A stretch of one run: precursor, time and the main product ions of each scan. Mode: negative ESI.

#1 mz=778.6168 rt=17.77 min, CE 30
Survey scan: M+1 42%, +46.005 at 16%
strong (>30%): 141.0168
medium (5-30%): 171.1030
weak (<5%): 91.0213 127.0766 139.0059 171.0672 636.5935 718.5870

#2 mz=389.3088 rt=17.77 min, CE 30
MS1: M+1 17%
strong (>30%): 59.0138
medium (5-30%): 92.4382 96.6719
weak (<5%): 57.2480 58.5278 182.0786

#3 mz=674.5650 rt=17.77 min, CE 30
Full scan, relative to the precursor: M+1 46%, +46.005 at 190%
strong (>30%): 241.2430 354.1091 479.2869 636.5911

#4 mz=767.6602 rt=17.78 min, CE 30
strong (>30%): 100.9334 158.9753
medium (5-30%): 97.0661 101.9335 159.9759
weak (<5%): 101.0251 102.9322 115.9210 129.0194 129.0563 131.0354 159.0667 160.9749 262.0832 637.5946

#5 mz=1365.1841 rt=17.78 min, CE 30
strong (>30%): 281.2486 309.2804 756.5937
medium (5-30%): 276.8812

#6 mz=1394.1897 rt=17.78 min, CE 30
strong (>30%): 281.2488 309.2787 756.5932
medium (5-30%): 235.8302 295.2660 492.3521 757.5980 786.6050 1346.2789

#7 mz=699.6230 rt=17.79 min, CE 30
strong (>30%): 639.6063
medium (5-30%): 253.2153 396.3847 397.3865 409.3899 637.5942 638.6008
weak (<5%): 254.2200 254.2499 256.2576 276.2652 313.7621 324.3340 325.3426 353.3456 354.3458 371.3484 394.3701 395.3750 408.3859 413.3833 591.5836 603.5903 607.5806 621.6017 640.6135

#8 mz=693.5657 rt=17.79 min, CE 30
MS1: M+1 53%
strong (>30%): 82.7621 87.0091 90.6791 97.7743 427.2937 669.6199

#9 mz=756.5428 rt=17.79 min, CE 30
strong (>30%): 281.2485 295.2640 309.2802
medium (5-30%): 119.0349 148.9523 464.3160 492.3446
weak (<5%): 83.9590 121.0299 140.0123 196.0381 257.0834 266.7076 281.2144 282.2529 310.2832 446.3043 474.3369 478.3351

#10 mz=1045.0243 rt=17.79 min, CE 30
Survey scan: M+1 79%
strong (>30%): 437.4361
medium (5-30%): 438.4422
weak (<5%): 132.0889 437.5128 606.5842 655.9981 934.6893

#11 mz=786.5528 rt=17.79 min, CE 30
strong (>30%): 148.9525 281.2487 325.3109
medium (5-30%): 140.0124 253.2173 267.2322 295.2625
weak (<5%): 84.9910 120.8914 196.0375 268.2375 276.1534 281.2087 282.2539 311.2951 328.9213 339.3269 353.3421 398.2916 504.3409 522.3586

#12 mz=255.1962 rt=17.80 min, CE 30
strong (>30%): 255.1987
medium (5-30%): 97.0680

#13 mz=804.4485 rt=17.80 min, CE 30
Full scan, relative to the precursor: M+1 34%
strong (>30%): 190.2408 222.7722 262.7810 368.1918

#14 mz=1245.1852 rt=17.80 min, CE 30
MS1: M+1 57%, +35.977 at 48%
strong (>30%): 636.5950 637.5991
medium (5-30%): 239.9066

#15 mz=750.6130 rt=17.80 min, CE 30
strong (>30%): 112.9855
weak (<5%): 141.0164 143.0359 256.7851

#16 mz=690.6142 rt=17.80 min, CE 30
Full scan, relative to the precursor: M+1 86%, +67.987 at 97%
strong (>30%): 83.0251
medium (5-30%): 130.0900 162.3833 612.6774

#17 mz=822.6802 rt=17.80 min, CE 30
strong (>30%): 215.0923
medium (5-30%): 185.0814 515.1429 762.4835

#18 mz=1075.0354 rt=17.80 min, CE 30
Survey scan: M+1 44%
strong (>30%): 636.5914
medium (5-30%): 394.3686 437.4413 548.4008 636.7062 637.5996 724.4238

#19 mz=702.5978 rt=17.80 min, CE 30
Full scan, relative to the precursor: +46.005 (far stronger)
strong (>30%): 101.8132 155.3376 222.5373 230.8000 251.7449 267.7191

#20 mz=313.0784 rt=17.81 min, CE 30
strong (>30%): 91.0219
medium (5-30%): 59.0139 99.0634 297.0474

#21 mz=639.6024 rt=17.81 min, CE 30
strong (>30%): 639.6043
medium (5-30%): 395.3741 396.3768 397.3858 409.3888 591.5842
weak (<5%): 71.0678 75.9933 238.2433 253.2176 255.2527 324.3375 325.3390 326.3429 353.3440 354.3443 361.3426 385.7887 394.3684 408.3870 413.3758 421.9569 603.6021 607.5791 609.5940 621.5977

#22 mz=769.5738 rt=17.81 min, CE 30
strong (>30%): 99.0881 101.9339 125.9799 131.0352 145.0029 158.9761 160.9755 655.3546

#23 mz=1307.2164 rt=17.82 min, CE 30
strong (>30%): 637.6021 668.6184 669.6204
medium (5-30%): 192.2254

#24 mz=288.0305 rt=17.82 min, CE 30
strong (>30%): 59.0138
medium (5-30%): 203.9728 227.9737
weak (<5%): 63.0647 95.0126 185.9625 193.9678 228.9798

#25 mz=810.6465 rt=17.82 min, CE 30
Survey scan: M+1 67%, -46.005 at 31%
strong (>30%): 141.0169 173.0451
medium (5-30%): 142.0209 174.0491 307.2652 669.6223

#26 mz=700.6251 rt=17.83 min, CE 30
strong (>30%): 640.6108
medium (5-30%): 77.0113 235.0366 398.3861 409.3878 639.6044

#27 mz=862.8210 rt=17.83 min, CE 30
strong (>30%): 255.2319 788.6712
medium (5-30%): 168.0432 787.6718 789.6735
weak (<5%): 567.6000 606.5885 661.4152

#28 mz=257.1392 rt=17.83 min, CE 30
strong (>30%): 50.0611 64.0716 153.0914 215.0628 257.1414

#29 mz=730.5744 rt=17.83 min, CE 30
strong (>30%): 669.6232 670.6269
medium (5-30%): 121.0292 281.2484 283.2635 383.3580 384.3556 427.4011 439.3972
weak (<5%): 92.9748 122.0334 135.9171 254.2211 269.2480 270.2440 337.3479 338.3533 339.3546 385.3596 389.2325 426.3948 428.4044 438.3964 440.4047 638.6027 652.6194 668.6189 671.6271 730.5738

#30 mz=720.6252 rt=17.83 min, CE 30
strong (>30%): 83.0249 112.9855
medium (5-30%): 281.2486 638.4093
weak (<5%): 152.9964

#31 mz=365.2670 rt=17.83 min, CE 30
strong (>30%): 283.2641
medium (5-30%): 73.9990 268.9848 365.2647

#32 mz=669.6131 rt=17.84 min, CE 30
strong (>30%): 338.3513 383.3538 384.3565 426.3953 427.3985 439.3984
medium (5-30%): 88.0403 241.2172 242.2205 253.2170 254.2204 270.2438 271.2474 302.2704 337.3474 365.3420 366.3453 382.3689 408.3858 409.3889 425.3823 438.3947 609.5919 633.6028 637.5988 651.6126
weak (<5%): 266.2499 294.2438 303.2715 379.3766 385.3589 391.3790 424.3809 428.4021 603.5940 639.6146

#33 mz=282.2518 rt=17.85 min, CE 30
strong (>30%): 282.2522
medium (5-30%): 82.7291 97.5400 100.5178 145.2263 148.2594 166.4807 263.1843

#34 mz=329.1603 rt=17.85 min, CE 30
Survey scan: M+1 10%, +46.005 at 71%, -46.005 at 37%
strong (>30%): 57.0345 59.0139 87.0087 143.0720 329.1630

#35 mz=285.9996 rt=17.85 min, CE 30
strong (>30%): 59.0138
medium (5-30%): 98.8539 222.9641

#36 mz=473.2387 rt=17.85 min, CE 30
strong (>30%): 59.0137
medium (5-30%): 237.8457

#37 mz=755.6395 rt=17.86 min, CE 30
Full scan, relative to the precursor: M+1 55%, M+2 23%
strong (>30%): 87.0088 121.0296 281.2488 295.2636 309.2810
medium (5-30%): 125.1515 223.8137 324.1838 668.6215

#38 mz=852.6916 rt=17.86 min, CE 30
strong (>30%): 135.1252 215.0922 251.8581 288.2503 495.5631 732.5389

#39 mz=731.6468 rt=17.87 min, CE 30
strong (>30%): 671.6302
medium (5-30%): 281.2503 282.2539 384.3592 385.3636 669.6210 670.6238
weak (<5%): 283.2660 341.8153 384.2547 386.3654 427.4028 428.4023 439.4009 440.4047 475.4615 489.3332 681.3778

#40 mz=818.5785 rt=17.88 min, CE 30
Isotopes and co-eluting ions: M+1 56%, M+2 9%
strong (>30%): 148.9523
weak (<5%): 116.2185 120.5803 122.1747 508.1028

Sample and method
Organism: Caenorhabditis elegans
Acquired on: Thermo Orbitrap ID-X Tribrid
Time: day 1 adult
Medium: NGM plates with OP50, 51 mM NaCl
Material: whole worms (day 1 adults)
Genotype: wild type
Method: negative mode lipidomics, C18
Sample: sample source: C.Elegans tissue
Project: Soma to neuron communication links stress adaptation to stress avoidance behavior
